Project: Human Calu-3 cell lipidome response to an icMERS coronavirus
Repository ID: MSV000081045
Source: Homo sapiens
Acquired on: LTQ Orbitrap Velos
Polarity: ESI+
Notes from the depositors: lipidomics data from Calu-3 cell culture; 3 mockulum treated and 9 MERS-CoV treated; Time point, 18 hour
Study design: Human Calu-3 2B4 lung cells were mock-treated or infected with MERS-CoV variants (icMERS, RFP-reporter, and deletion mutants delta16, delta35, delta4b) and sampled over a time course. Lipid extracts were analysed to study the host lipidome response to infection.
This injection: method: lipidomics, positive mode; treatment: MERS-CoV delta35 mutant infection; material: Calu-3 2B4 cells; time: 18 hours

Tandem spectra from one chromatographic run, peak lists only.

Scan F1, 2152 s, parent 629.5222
strong (>30%): 517.3969 629.5213
medium (5-30%): 431.3365 475.3980 543.4603
weak (<5%): 363.2744 461.3347 487.3979

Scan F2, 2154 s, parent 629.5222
strong (>30%): 517.4246
medium (5-30%): 431.3735 461.3615 487.4581 518.5114 543.5227
weak (<5%): 364.3116 475.3205

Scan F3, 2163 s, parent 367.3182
strong (>30%): 349.3318
medium (5-30%): 123.1127 149.1002 307.2791 309.0872 311.3333 325.2395 340.1735 350.3410
weak (<5%): 109.1017 137.1037 163.2046 171.0304 336.3944

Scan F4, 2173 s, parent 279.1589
strong (>30%): 149.0659 205.1392 261.2455
medium (5-30%): 123.0825 151.1153 167.0732 195.1386 205.8314 221.1500 237.1130 243.2975 244.2488 263.2876
weak (<5%): 138.9185

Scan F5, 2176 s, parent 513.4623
strong (>30%): 402.2190 458.2814
medium (5-30%): 128.9530 252.1145 270.1246 346.1546

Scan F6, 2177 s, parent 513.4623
strong (>30%): 458.2853
medium (5-30%): 402.3336 453.1678 495.4432 496.4884
weak (<5%): 455.4011

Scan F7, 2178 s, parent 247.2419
strong (>30%): 121.0944 124.0535 135.1244 149.0701 163.0885 177.1458 191.1485 247.2455
medium (5-30%): 95.0765 107.0775 109.1318 123.0929 150.1193 151.0891 162.1045 165.1882 186.8522 201.1362 205.2010 207.0729 219.1942 229.1931 229.9621
weak (<5%): 68.9286

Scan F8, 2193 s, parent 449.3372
strong (>30%): 431.4696
medium (5-30%): 165.1583 291.2856 307.2798 364.0000 365.2236 375.4050 389.3398 391.2450 393.3142 403.3813 432.3977
weak (<5%): 309.3328 373.0899

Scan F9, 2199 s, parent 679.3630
strong (>30%): 619.8448 661.6624 662.7039
medium (5-30%): 184.0741 255.2386 354.3255 433.2527 440.6819 449.4765 463.2042 476.8472 507.2048 565.6390 583.6329 592.0355 594.3491 602.7777 617.4529 620.7518 621.5953 624.6834 635.2570 643.2888 648.6729 650.7116 657.1559 661.0024
weak (<5%): 237.1529 496.0572 539.5379 552.8445 561.6064 582.5677 594.9664 603.5533 605.7095

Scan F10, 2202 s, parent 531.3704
strong (>30%): 513.4523
medium (5-30%): 293.2770 371.4272 405.3475 415.3446 425.0942 443.4041 449.1658 457.3333 459.4546 469.5312 471.3176 473.0162 479.4385 485.0599 487.2308 489.2140 496.5153 501.5205 512.5884 514.4158 525.0093
weak (<5%): 324.1085 372.8116 417.4942 454.9067 488.4683 495.5074

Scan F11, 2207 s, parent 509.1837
strong (>30%): 453.1314
medium (5-30%): 222.9989 279.0802
weak (<5%): 397.0946

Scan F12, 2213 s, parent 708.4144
strong (>30%): 621.3070
medium (5-30%): 184.0234 564.4726 591.0184 622.3619 623.0716 623.7917 647.5992 648.5831 652.4387 663.6368 689.7970 690.7383 691.5267
weak (<5%): 296.3403 478.4623 496.0568 587.7061 645.5077 699.7042

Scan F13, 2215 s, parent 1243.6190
strong (>30%): 621.3501 622.3323 623.3547

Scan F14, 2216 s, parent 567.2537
strong (>30%): 510.2617 511.2012
medium (5-30%): 336.1291 337.2234
weak (<5%): 273.1855 455.1106

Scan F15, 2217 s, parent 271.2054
strong (>30%): 158.9720 215.0881
medium (5-30%): 121.0487

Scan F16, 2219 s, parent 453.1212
strong (>30%): 397.1327
medium (5-30%): 223.0635 279.1538

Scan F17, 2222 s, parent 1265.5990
strong (>30%): 643.4327 644.4199 645.3954

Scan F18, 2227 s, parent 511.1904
strong (>30%): 455.1286 511.1912
medium (5-30%): 223.0520 224.0553 225.0573 279.1147 280.1179 281.1200 453.1219 454.1258
weak (<5%): 241.0628 242.0663 297.1255 298.1289 299.1325 397.0607 398.0629 399.0667

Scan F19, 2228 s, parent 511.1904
strong (>30%): 454.1743 455.1260
medium (5-30%): 222.9885 224.0021 279.0798 280.0963 453.2072
weak (<5%): 398.0761

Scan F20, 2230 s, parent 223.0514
strong (>30%): 159.0377 205.0457
medium (5-30%): 140.9948 143.0152 157.1129 182.9866
weak (<5%): 165.0538 195.0716 207.0213

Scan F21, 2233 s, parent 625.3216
strong (>30%): 435.1592 436.1620 625.3220
medium (5-30%): 147.1167 148.1201 247.0021 379.0966 380.0999 434.1571 437.1645
weak (<5%): 190.1675 240.0495 244.9971 246.0005 296.1121 297.1157 322.0331 323.0337 378.0931 433.1552 568.2552

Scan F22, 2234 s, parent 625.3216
strong (>30%): 568.3458 569.3569
medium (5-30%): 243.2040 272.1801 273.2060 336.2292 337.2171 338.3124 434.2312 435.2272 436.2164 511.2961 512.2755 513.2947 567.3472
weak (<5%): 242.1865

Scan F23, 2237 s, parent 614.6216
strong (>30%): 502.5687 596.6283 597.6713
medium (5-30%): 227.0890 231.9072 279.2790 285.1624 358.1070 359.1799 376.4196 455.4399 463.1279 471.5160 475.5072 483.5759 496.7578 500.5877 501.3810 503.6802 507.6794 509.3376 515.4446 529.3303 537.4933 547.6191 552.1243 554.4736 555.5442 557.3363 558.5209 567.7752 570.6634 571.5466 578.9510 595.6975 607.0600

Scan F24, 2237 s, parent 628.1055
strong (>30%): 90.9184 106.1393 116.0511 270.9938 292.3129 329.1876 538.7939 569.3588

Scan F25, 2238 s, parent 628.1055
strong (>30%): 341.3616 609.6920 610.7089 611.5444
medium (5-30%): 131.0638 269.0688 327.3424 339.2889 343.3089 375.2630 388.8797 395.9712 417.4351 434.1749 470.6698 475.4142 477.4404 481.6797 499.5474 505.5251 527.4386 542.5472 544.2495 546.5783 553.7820 554.5184 559.8300 565.4697 567.8625 570.6139 571.5034 572.4440 581.6953 582.6654 592.0040 598.7831

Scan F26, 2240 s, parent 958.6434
strong (>30%): 509.1849 621.3099
medium (5-30%): 101.0021 123.1466 176.2189 215.1404 223.0513 258.7674 271.2056 279.1137 335.1764 371.0892 404.0565 433.1570 453.1225 565.2478 623.6549 639.4579 659.3575 693.2803 854.6230

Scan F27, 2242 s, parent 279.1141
strong (>30%): 204.9800 215.0655 223.0099 279.1147
medium (5-30%): 149.0325 159.0912 187.0436 193.0496 261.1482
weak (<5%): 197.1430 262.2323

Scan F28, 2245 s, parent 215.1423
strong (>30%): 159.1300
medium (5-30%): 57.0709 114.9634 145.1002 157.0957 160.0845 173.1082 187.1129 198.1135
weak (<5%): 117.0414 169.1830 184.9309 197.1801

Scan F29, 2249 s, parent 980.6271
strong (>30%): 643.3810
medium (5-30%): 395.4022 836.4572 839.8273 867.6500 895.6461 917.1765 936.7710 962.5310 963.6889
weak (<5%): 860.7397 944.3307

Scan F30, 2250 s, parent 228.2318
strong (>30%): 128.0307 193.2423 210.2098 211.1583
medium (5-30%): 67.0131 83.0428 88.0939 96.0865 97.1163 103.1080 114.1204 116.1395 123.1345 147.0503 154.1201 157.0747 168.0264 169.0951 170.2192 173.0838 175.1034 182.1320 185.9982 186.9602 192.0608
weak (<5%): 164.9646 212.2496

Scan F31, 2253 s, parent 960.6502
strong (>30%): 621.4133 622.4155 623.3909

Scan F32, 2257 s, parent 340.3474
strong (>30%): 305.3230 323.3283
medium (5-30%): 322.3815

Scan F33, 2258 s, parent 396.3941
strong (>30%): 223.0520
medium (5-30%): 128.9534 147.0212 159.0806 175.0155 205.0418 241.0624 284.3307 378.3748 396.3925
weak (<5%): 143.0855 195.0573

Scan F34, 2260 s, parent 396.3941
strong (>30%): 223.1408 378.3465 379.3663
medium (5-30%): 111.1371 242.1797 282.3155 308.2571 312.2567 336.2978 337.3611 340.2431 350.3481 354.3131 355.0893 361.4179
weak (<5%): 298.3495 323.2000 338.3306

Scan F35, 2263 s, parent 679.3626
strong (>30%): 594.2583 661.6116 662.5298
medium (5-30%): 180.0373 209.9232 292.2068 324.2687 373.1991 409.3511 423.3418 491.2443 516.4746 531.0308 536.4302 543.3477 553.6540 559.5266 560.3481 562.8137 565.4374 570.2105 576.9505 597.3399 606.5649 617.6334 618.8577 619.5071 622.1988 623.4469 633.4647 637.6041 644.6442 647.0078 654.6926 669.2014 672.7622

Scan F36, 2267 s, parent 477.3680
strong (>30%): 102.1279 128.9534 357.1541
medium (5-30%): 207.9694 209.8319 242.7600 298.8538

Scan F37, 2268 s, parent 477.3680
strong (>30%): 459.3698 460.4171
medium (5-30%): 128.8973 305.2802 387.2832 388.7708 389.4539 393.1415 403.3995 419.3218 420.3486 421.3815 431.4150 432.8426 435.0009 441.5249 461.4113
weak (<5%): 269.0267 309.2465 358.0308 416.7358 445.7518

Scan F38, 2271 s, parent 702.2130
strong (>30%): 371.2012 429.0883 445.1089 667.1769
medium (5-30%): 220.0716 223.0747 281.0457 297.0234 355.1786 364.3828 484.2887 519.2692 586.5328 617.0507 644.5374 666.5563 684.7377 685.5375 689.4560
weak (<5%): 306.1588 502.9146 642.5178 683.7640

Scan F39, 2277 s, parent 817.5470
strong (>30%): 576.3014 632.3175
medium (5-30%): 219.1256 688.3636

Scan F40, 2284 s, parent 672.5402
strong (>30%): 475.3875 560.4253
medium (5-30%): 501.4833 612.6264
weak (<5%): 363.3057 613.5872
